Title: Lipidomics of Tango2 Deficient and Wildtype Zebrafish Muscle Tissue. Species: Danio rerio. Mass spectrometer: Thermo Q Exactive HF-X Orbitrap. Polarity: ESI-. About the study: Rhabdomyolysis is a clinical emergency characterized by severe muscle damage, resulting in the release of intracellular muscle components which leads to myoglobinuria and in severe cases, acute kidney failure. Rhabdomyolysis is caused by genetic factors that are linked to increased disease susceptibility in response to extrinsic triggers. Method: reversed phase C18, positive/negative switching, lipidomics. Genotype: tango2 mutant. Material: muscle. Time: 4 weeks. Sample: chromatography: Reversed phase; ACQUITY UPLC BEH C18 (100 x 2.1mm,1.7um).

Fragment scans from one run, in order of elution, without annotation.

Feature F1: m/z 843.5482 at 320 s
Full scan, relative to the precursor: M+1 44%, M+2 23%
96.959 1448, 328.895 1016,
329.250 9823, 361.868 939,
513.291 2514, 621.279 1095,
843.548 9999

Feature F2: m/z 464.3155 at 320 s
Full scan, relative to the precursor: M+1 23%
78.958 9120, 140.011 5727,
152.995 437, 158.846 3552,
160.841 846, 196.038 7680,
218.093 1393, 267.270 4973,
403.262 768, 464.316 9999

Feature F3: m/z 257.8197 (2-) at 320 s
215.659 260, 215.685 219,
219.845 4790, 221.842 9999,
257.820 240

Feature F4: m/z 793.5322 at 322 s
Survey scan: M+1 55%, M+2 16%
57.048 291, 59.914 309,
96.959 463, 180.224 293,
215.151 4011, 215.176 421,
279.234 9999, 281.249 372,
513.290 1157, 793.529 4455

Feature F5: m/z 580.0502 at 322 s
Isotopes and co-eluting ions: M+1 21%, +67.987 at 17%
111.085 56, 150.933 59,
152.849 58, 367.035 900,
491.046 152, 559.035 168,
560.041 233, 580.050 9999

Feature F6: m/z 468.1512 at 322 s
125.872 1910, 126.880 746,
157.862 479, 160.842 320,
162.839 9999, 168.891 265,
218.911 372, 395.122 4077

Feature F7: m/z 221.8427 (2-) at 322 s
60.926 66, 162.839 2055,
176.837 240, 184.877 62,
186.873 63, 201.879 65,
203.832 294, 203.876 80,
204.883 97, 221.843 9999

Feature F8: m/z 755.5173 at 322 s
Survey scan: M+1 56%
60.923 992, 60.926 640,
120.085 503, 241.218 9999,
384.243 542, 389.728 495,
513.291 569, 613.914 522,
701.665 1036, 755.519 5888

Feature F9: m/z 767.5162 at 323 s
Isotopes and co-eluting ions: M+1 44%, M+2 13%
60.932 529, 96.959 468,
127.149 248, 215.005 408,
215.025 4304, 253.218 9999,
255.233 571, 314.664 293,
513.291 1098, 767.517 5078

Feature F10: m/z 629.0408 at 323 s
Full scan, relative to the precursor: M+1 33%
60.929 283, 162.839 107,
172.867 98, 214.981 221,
215.013 985, 215.047 228,
215.072 150, 546.162 119,
609.037 220, 629.039 9999

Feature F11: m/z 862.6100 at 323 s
60.925 7907, 60.929 5684,
60.932 6575, 108.852 4274,
132.137 4423, 213.014 6049,
391.119 5225, 517.467 4416,
702.720 9999, 791.715 5060

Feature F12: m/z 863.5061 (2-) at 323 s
347.008 4339, 435.019 9999,
703.158 7167, 824.437 3623,
866.214 3419

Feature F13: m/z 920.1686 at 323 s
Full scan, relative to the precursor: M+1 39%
322.880 4287, 391.912 4294,
470.717 5307, 550.773 4306,
703.151 7206, 852.125 4758,
852.311 4868, 920.157 9999

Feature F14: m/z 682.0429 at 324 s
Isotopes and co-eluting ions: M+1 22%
143.011 2413, 213.014 3762,
229.010 640, 239.012 363,
277.204 365, 301.704 713,
433.025 369, 453.033 9999,
650.053 817, 682.042 5063

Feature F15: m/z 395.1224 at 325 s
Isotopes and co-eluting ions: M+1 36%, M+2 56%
125.872 1717, 126.880 4821,
157.862 228, 215.249 2118,
269.248 276, 286.994 417,
307.000 317, 314.987 297,
374.999 459, 395.122 9999

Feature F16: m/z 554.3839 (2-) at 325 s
60.777 1462, 65.388 864,
78.958 2983, 79.931 861,
168.042 1007, 196.263 989,
211.405 992, 215.701 9999,
405.284 1504, 494.364 6899

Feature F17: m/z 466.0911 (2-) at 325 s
78.958 3039, 140.011 2014,
160.842 9999, 162.838 936,
196.038 1832, 197.041 450,
215.684 1919, 268.275 1246,
393.128 872, 466.090 3134

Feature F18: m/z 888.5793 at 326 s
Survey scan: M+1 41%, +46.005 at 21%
78.958 5361, 110.102 2893,
134.934 3620, 301.219 9999,
347.260 8739, 447.723 3567,
701.872 5151

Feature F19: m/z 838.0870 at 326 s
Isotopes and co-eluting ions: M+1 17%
60.926 4946, 60.929 4294,
74.051 2629, 110.999 2566,
213.016 3330, 279.232 4968,
301.704 7529, 701.771 5224,
838.076 9999

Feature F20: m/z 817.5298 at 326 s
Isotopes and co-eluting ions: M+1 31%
60.015 2312, 162.803 2033,
176.871 2308, 187.940 2502,
237.871 1976, 296.095 1950,
303.233 9999, 569.723 2125,
637.762 2365, 817.533 5585

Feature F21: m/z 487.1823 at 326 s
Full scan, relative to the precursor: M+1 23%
60.929 1830, 73.040 5795,
125.872 1614, 160.842 867,
173.057 1193, 259.107 9999,
408.372 897, 414.166 3891,
469.415 857, 487.186 6708

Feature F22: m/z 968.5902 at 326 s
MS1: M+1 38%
196.232 5444, 245.204 5966,
264.886 5322, 398.756 6093,
634.415 5912, 657.622 6327,
703.228 9999

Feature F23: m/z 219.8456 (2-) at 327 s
129.867 135, 160.842 750,
184.876 125, 201.835 89,
201.880 86, 202.886 156,
219.846 9999

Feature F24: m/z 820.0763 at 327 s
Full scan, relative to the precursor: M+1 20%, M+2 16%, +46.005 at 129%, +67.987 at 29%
60.470 1277, 60.635 2181,
66.395 961, 67.610 1150,
70.802 967, 73.775 1294,
217.465 2375, 217.491 5390,
652.772 1040, 820.076 9999

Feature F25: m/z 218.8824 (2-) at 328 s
129.866 2885, 160.842 9999,
170.987 3353, 174.990 7384,
178.992 4329, 184.876 2282,
190.992 2537, 198.982 4176,
199.001 5407, 201.835 3225

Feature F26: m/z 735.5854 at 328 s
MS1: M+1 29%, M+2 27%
60.925 9999, 131.922 3061,
146.058 2881, 279.732 2890,
636.667 3081, 702.050 5190

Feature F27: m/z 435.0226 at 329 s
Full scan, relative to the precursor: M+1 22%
60.928 116, 152.995 132,
327.005 296, 347.012 192,
367.020 68, 374.984 73,
395.000 94, 415.020 203,
435.023 9999

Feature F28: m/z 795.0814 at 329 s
65.027 425, 96.959 835,
173.092 381, 219.067 1543,
279.233 9999, 280.237 7289,
281.241 660, 306.068 393,
514.294 850, 795.082 638

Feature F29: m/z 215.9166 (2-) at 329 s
60.576 253, 61.987 208,
125.872 9999, 126.881 836,
157.863 3164, 170.870 365,
172.992 283, 219.073 550

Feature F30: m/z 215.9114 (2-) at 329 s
60.926 330, 125.872 9999,
126.881 751, 157.863 2873,
170.870 291

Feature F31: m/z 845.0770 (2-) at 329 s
60.924 8442, 111.062 3733,
207.618 3657, 301.711 5361,
329.250 6074, 330.252 4179,
333.617 4194, 701.426 4814,
701.536 5707, 845.075 9999

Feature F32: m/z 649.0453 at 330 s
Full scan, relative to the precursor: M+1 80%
213.013 334, 218.130 521,
327.006 161, 347.009 205,
367.018 215, 387.025 258,
435.022 1849, 580.047 164,
629.038 359, 649.046 9999

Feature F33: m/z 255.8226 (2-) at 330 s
217.850 204, 219.845 9999

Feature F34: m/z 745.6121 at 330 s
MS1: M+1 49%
60.929 9999, 78.048 4113,
280.695 3903, 281.249 3928,
301.716 7665, 702.756 5146

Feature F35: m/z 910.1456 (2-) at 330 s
75.360 5849, 110.113 5991,
277.220 9999, 402.867 6367,
409.068 8056, 910.145 9560

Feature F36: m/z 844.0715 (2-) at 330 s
164.836 591, 219.455 567,
285.259 2592, 329.249 9999,
330.250 1781, 513.290 2787,
681.049 661, 702.393 1197,
774.583 623, 844.072 9542

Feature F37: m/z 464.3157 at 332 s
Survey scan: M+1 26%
60.927 390, 78.958 9442,
122.000 392, 140.011 5639,
152.995 698, 196.018 378,
196.038 7646, 267.270 5302,
403.265 896, 464.316 9999

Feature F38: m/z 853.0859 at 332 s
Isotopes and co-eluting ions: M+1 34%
213.015 2768, 218.084 2510,
218.110 2656, 239.236 945,
279.234 2617, 370.444 793,
681.441 886, 853.089 9999

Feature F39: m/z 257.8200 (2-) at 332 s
219.846 4536, 221.843 9999,
257.819 235

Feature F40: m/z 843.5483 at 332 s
60.927 1611, 60.931 2207,
60.934 2185, 132.100 1531,
316.074 1487, 329.250 9203,
650.863 1578, 702.403 2114,
716.450 1615, 843.548 9999

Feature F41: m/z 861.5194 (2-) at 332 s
242.541 5374, 294.527 5192,
319.272 5124, 434.023 9999,
599.088 5240, 701.072 4817,
702.447 5996, 793.524 6198

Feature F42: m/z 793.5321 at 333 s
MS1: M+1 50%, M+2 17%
60.927 636, 79.048 298,
96.958 353, 218.906 308,
279.234 9999, 327.899 310,
459.547 306, 513.290 697,
701.979 609, 793.530 4248

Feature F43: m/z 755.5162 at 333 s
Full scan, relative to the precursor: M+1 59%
96.959 476, 154.904 235,
215.135 673, 215.161 2301,
241.218 9999, 375.427 245,
414.150 228, 513.289 750,
543.268 225, 755.515 4414

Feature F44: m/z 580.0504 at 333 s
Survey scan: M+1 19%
151.970 65, 160.842 69,
218.918 222, 367.036 909,
471.033 83, 491.048 103,
540.035 85, 559.038 195,
560.044 256, 580.051 9999

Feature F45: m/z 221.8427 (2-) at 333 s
162.839 960, 176.837 185,
184.876 62, 186.873 66,
202.887 88, 203.831 263,
204.883 115, 218.641 63,
218.667 86, 221.843 9999

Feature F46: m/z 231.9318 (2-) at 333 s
99.925 9955, 100.933 4411,
115.920 7680, 116.928 5146,
127.870 6186, 142.944 4699,
143.951 5439, 175.941 9999,
186.934 5522, 187.942 5815

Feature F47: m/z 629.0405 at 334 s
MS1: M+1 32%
60.928 238, 120.039 148,
214.969 248, 214.996 1081,
215.033 743, 215.060 233,
301.708 310, 481.002 148,
609.034 161, 629.040 9999

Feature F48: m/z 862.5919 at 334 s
164.082 2281, 208.883 2742,
213.015 4811, 219.094 9999,
330.207 2837, 358.157 2165,
650.877 2954, 716.262 2308,
839.423 2436

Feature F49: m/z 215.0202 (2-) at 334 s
122.893 569, 125.872 9999,
126.881 663, 128.995 615,
157.863 3176, 159.043 560,
166.992 1241, 182.859 2381,
194.988 2751, 195.007 611

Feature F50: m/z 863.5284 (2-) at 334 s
176.941 2475, 213.013 2633,
219.080 9999, 301.705 2441,
367.015 4404, 435.024 4022,
904.614 2833, 930.619 2579

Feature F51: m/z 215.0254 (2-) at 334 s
122.893 770, 125.872 9999,
126.880 934, 128.995 862,
157.862 2671, 166.992 1418,
182.860 2152, 194.987 2397,
197.118 523, 219.079 1089

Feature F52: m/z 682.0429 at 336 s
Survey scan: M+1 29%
143.011 2219, 213.014 3569,
219.092 1610, 229.009 611,
239.013 810, 453.034 9999,
538.809 431, 609.748 441,
650.054 788, 682.042 4563

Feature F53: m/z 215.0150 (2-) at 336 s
60.928 501, 125.872 9999,
128.995 579, 153.128 539,
157.863 2634, 166.993 1097,
182.860 2553, 194.988 2854,
195.007 706, 215.014 1817

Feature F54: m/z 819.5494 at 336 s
60.927 1221, 168.149 547,
305.249 9999, 305.286 848,
319.029 571, 513.289 693,
547.471 616, 639.821 566,
701.392 877, 819.544 5869

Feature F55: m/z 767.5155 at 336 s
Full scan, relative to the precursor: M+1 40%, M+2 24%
128.878 937, 219.093 801,
220.759 901, 253.217 9999,
767.521 4672

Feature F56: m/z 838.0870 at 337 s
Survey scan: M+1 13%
246.973 779, 399.221 839,
526.740 967, 838.088 9999

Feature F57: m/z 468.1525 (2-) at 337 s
60.928 1057, 78.958 1164,
125.872 5200, 126.880 2127,
140.011 801, 155.883 579,
157.862 1224, 162.839 3781,
168.892 434, 395.122 9999

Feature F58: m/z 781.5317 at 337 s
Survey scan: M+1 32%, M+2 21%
60.926 751, 60.929 1365,
267.233 9999, 386.723 701,
703.075 868, 781.532 5327

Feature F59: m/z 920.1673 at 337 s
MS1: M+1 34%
65.212 1057, 80.123 1034,
88.410 889, 141.684 1049,
152.995 1388, 215.521 2973,
215.547 9999, 268.377 1382,
289.995 1142, 339.502 1114

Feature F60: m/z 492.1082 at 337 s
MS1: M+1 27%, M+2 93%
81.018 252, 125.872 388,
160.841 9999, 162.839 1427,
164.837 363, 202.843 360,
202.887 547, 220.853 3327,
456.132 1797

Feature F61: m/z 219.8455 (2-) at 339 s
129.867 135, 159.893 69,
160.842 1163, 161.856 52,
184.876 142, 201.835 171,
201.880 81, 202.887 165,
219.846 9999, 237.857 58

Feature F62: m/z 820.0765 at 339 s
73.949 456, 305.249 9999,
306.252 1991, 513.289 900,
820.071 3427

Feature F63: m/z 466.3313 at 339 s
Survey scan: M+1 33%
60.927 210, 78.958 5825,
140.011 4204, 146.937 231,
160.841 1717, 162.839 313,
393.126 256, 405.278 2027,
429.995 249, 466.331 9999

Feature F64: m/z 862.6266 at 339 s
60.927 9999, 60.930 6660,
93.958 4277, 195.847 4153,
213.013 8064, 545.926 5267,
558.698 4963, 702.819 7217,
776.077 5289

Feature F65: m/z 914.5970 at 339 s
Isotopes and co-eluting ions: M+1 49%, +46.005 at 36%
78.015 4343, 78.958 6767,
98.063 5092, 127.005 5908,
327.234 8940, 347.259 8983,
527.169 6083, 702.960 9999

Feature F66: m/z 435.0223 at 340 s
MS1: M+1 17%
60.929 84, 152.995 121,
301.709 130, 307.000 69,
327.007 234, 347.011 235,
374.990 84, 395.003 138,
415.021 209, 435.023 9999

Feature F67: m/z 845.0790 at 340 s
217.983 2883, 219.050 9945,
219.075 5341, 329.252 6537,
842.857 3037, 845.079 9999

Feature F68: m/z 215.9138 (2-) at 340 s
60.800 232, 60.804 242,
122.893 280, 125.872 9999,
126.881 859, 157.863 2934,
170.871 457

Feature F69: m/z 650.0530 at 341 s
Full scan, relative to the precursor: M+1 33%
213.014 1782, 218.124 834,
218.149 640, 367.028 308,
435.020 1164, 436.028 772,
500.828 244, 581.058 326,
650.050 9999

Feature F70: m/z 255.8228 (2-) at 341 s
217.850 210, 219.846 9999

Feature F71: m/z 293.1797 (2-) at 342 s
60.927 225, 96.959 5024,
164.835 132, 178.993 117,
193.159 141, 244.985 148,
252.990 407, 264.991 113,
272.996 341, 293.180 9999

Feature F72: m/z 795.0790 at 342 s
60.930 1410, 96.959 738,
169.826 610, 213.013 731,
279.233 9999, 280.236 6098,
396.947 708, 514.283 670,
702.368 1233, 795.084 2715

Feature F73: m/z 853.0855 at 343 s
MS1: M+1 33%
60.927 2123, 132.973 873,
150.175 952, 213.015 2475,
609.861 859, 701.524 999,
701.640 1445, 853.089 9999

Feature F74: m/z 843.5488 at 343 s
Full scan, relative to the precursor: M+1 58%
60.928 2663, 80.913 1131,
285.259 2057, 315.394 1025,
329.249 5517, 344.970 1196,
513.292 1963, 702.626 2362,
843.547 9999

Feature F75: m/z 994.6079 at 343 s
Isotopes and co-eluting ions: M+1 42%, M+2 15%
311.881 4065, 347.258 9999,
564.062 4931, 701.657 7050,
961.324 4597

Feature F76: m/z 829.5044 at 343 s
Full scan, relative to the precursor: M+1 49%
78.958 5122, 152.995 6742,
216.036 5639, 216.063 5781,
305.901 1233, 347.259 9999,
501.260 2614

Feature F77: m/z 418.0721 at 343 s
160.841 255, 162.839 9999,
216.040 1495, 383.106 278,
418.075 3122

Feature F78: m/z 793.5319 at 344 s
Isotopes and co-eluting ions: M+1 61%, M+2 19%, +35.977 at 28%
60.927 607, 96.959 608,
239.749 288, 279.233 9999,
513.294 752, 570.907 292,
701.615 431, 725.444 294,
793.532 4519

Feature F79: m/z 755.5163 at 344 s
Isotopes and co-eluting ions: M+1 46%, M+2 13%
70.950 253, 80.981 291,
215.135 1157, 215.161 2849,
241.217 9999, 513.291 680,
755.516 6450

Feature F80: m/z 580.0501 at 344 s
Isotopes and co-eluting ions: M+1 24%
160.841 170, 218.093 355,
347.031 106, 367.035 900,
471.031 82, 491.051 110,
511.048 96, 559.036 144,
560.045 197, 580.050 9999

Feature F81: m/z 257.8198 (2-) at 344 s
216.061 402, 219.845 4826,
221.842 9999, 257.820 286

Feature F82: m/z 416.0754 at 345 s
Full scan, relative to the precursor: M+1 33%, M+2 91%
160.842 9999, 162.838 335,
216.063 1165, 381.106 339,
416.076 3061

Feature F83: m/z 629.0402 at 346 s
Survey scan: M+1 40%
60.929 231, 214.992 756,
215.028 759, 215.056 212,
215.086 116, 244.869 122,
521.019 150, 556.604 152,
609.037 260, 629.039 9999

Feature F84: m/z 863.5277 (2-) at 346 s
60.579 4466, 106.273 2316,
188.764 2338, 213.013 4905,
218.979 9999, 388.981 2401,
426.532 2541, 485.064 2739,
645.757 2236, 763.453 2526

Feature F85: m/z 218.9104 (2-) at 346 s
60.929 1214, 160.842 9999,
170.987 1401, 174.989 4392,
175.037 1533, 178.994 3021,
190.992 1468, 198.982 2404,
199.000 3219, 201.834 2782

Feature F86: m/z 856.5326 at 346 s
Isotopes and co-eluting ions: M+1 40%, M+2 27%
60.927 4480, 60.931 5009,
78.958 2413, 178.181 2524,
277.218 2959, 301.708 5888,
347.261 9999, 559.889 2478,
702.859 4294

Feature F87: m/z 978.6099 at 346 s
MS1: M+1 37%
75.705 3999, 104.432 4484,
130.297 4997, 140.312 3781,
183.710 4130, 219.264 5161,
301.655 9730, 424.299 4987,
702.947 9999

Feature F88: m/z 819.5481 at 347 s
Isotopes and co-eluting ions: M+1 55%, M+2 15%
60.929 849, 96.959 607,
305.249 9999, 430.464 312,
513.291 846, 607.914 358,
701.797 555, 819.546 4663

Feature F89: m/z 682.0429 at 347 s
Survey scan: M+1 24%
60.924 435, 60.927 643,
143.011 1870, 160.841 440,
213.015 4372, 229.010 643,
239.012 497, 453.033 9999,
650.052 1125, 682.043 4025

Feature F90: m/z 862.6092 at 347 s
213.016 5141, 218.891 5586,
218.916 9999

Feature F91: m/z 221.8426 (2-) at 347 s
162.839 1931, 176.837 206,
186.873 84, 202.888 73,
203.832 276, 203.875 70,
204.884 124, 215.993 204,
216.019 113, 221.843 9999

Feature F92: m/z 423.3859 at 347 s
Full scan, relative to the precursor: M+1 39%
52.899 144, 128.877 354,
166.833 156, 169.197 151,
215.995 1664, 382.995 210,
402.985 306, 423.385 9999

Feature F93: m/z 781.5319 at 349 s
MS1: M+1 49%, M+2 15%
96.960 294, 267.234 9999,
500.733 208, 513.290 745,
781.530 4648

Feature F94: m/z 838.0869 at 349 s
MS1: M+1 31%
74.006 2544, 113.921 2522,
161.859 2578, 350.048 2866,
640.182 3474, 838.082 9999

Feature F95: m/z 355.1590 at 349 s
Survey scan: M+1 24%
84.938 867, 99.925 4946,
100.932 1866, 115.920 2619,
116.928 9999, 311.168 494,
314.990 1125, 334.994 1052,
343.160 839, 355.158 8603

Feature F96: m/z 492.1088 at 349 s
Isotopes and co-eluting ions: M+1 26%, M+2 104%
125.872 358, 160.842 9999,
162.838 831, 164.836 467,
184.877 491, 202.843 476,
202.888 752, 220.853 4184,
220.876 350, 456.133 2151

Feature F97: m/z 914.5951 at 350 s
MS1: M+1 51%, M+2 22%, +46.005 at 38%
78.958 5048, 125.000 1054,
152.995 1316, 218.966 3737,
283.244 2479, 327.234 6005,
347.260 9999, 379.287 1171,
645.013 1100, 660.499 1357

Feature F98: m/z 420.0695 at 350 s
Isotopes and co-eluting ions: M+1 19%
162.839 684, 164.836 9999,
383.101 307, 420.070 3899

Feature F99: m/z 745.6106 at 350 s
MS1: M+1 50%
55.906 3506, 60.929 9999,
102.117 3874, 152.997 4072,
281.248 5595, 702.519 7973

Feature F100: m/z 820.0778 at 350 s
60.923 909, 60.927 842,
96.959 503, 232.887 489,
305.249 9999, 305.286 831,
306.254 1937, 513.286 976,
702.578 784, 820.076 2270

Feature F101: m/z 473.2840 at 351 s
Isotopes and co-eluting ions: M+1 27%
60.930 388, 71.060 139,
170.076 171, 205.160 346,
364.984 130, 452.988 169,
473.284 9999

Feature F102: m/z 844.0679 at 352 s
64.969 1922, 67.036 1981,
219.066 9999, 286.827 2064,
510.288 2132, 844.061 2744

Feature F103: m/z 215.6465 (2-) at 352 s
125.872 9999, 126.880 802,
157.863 2822, 166.993 351,
170.870 470, 182.859 484,
194.987 677, 197.118 228

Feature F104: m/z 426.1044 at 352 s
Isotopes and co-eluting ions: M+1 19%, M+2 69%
122.893 200, 125.872 9999,
126.880 1459, 157.863 3396,
216.195 1490, 378.129 673,
381.107 6157, 426.104 532

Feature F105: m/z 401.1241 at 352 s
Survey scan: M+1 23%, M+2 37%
144.871 264, 161.893 804,
162.893 9999, 216.186 1372,
255.233 460, 301.703 271,
313.185 373, 340.987 437,
357.135 202, 401.124 7343

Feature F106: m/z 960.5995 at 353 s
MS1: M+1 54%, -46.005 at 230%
77.973 1044, 78.958 1490,
85.930 737, 215.877 9999,
327.231 1705, 347.260 4592,
365.273 1389, 721.474 841

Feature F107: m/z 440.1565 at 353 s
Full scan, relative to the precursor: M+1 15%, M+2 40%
125.872 3354, 126.880 2676,
157.862 766, 158.846 545,
160.842 526, 184.876 501,
202.887 1465, 367.126 452,
381.106 9999, 440.157 3579

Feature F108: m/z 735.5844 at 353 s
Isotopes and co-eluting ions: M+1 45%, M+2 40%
60.925 9442, 227.106 3320,
301.702 9999, 462.522 3203,
702.253 4367

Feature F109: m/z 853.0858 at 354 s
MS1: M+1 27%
60.928 1256, 60.931 1820,
71.956 656, 213.015 2639,
279.233 3886, 344.822 731,
487.572 780, 702.811 1822,
853.088 9999

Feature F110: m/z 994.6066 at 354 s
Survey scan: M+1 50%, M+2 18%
167.948 1000, 175.015 1020,
215.853 9999, 284.883 1267,
293.181 1142, 327.232 1822,
347.259 2783, 405.157 1117,
826.161 1199

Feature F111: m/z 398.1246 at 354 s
96.959 864, 141.867 706,
158.892 1011, 159.893 9999,
398.124 8427

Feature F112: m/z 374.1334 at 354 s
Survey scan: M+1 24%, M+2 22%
99.925 6923, 115.920 1344,
116.927 1051, 118.899 7157,
119.906 1014, 134.894 1070,
135.902 3884, 338.156 5146,
341.110 431, 374.132 9999

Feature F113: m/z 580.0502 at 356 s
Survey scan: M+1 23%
127.061 64, 146.976 54,
221.842 85, 227.116 62,
367.035 916, 491.046 166,
540.046 65, 559.036 183,
560.044 268, 580.050 9999

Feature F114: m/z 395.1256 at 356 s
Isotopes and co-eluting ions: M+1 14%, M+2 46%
96.959 301, 130.086 313,
156.894 9999, 286.993 436,
307.000 277, 334.987 207,
374.992 308, 395.125 9003

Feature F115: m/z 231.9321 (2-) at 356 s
99.925 5786, 100.933 2302,
115.920 3637, 116.928 2973,
127.870 9999, 143.951 2588,
159.860 2717, 175.942 5566,
186.934 2566, 187.942 3530

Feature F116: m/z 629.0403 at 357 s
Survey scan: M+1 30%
60.930 411, 217.077 122,
301.704 378, 310.743 114,
383.303 149, 481.003 180,
501.015 169, 550.298 135,
609.034 206, 629.040 9999

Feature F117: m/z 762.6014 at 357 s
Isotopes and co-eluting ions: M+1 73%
61.987 9999, 161.123 467,
187.142 478, 215.822 3610,
215.849 2009, 333.934 533

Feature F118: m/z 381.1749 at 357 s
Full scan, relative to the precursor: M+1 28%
84.938 862, 96.959 4486,
99.925 5912, 100.933 1763,
115.920 2485, 116.928 9999,
125.872 2336, 126.880 6350,
340.980 850, 381.176 6831
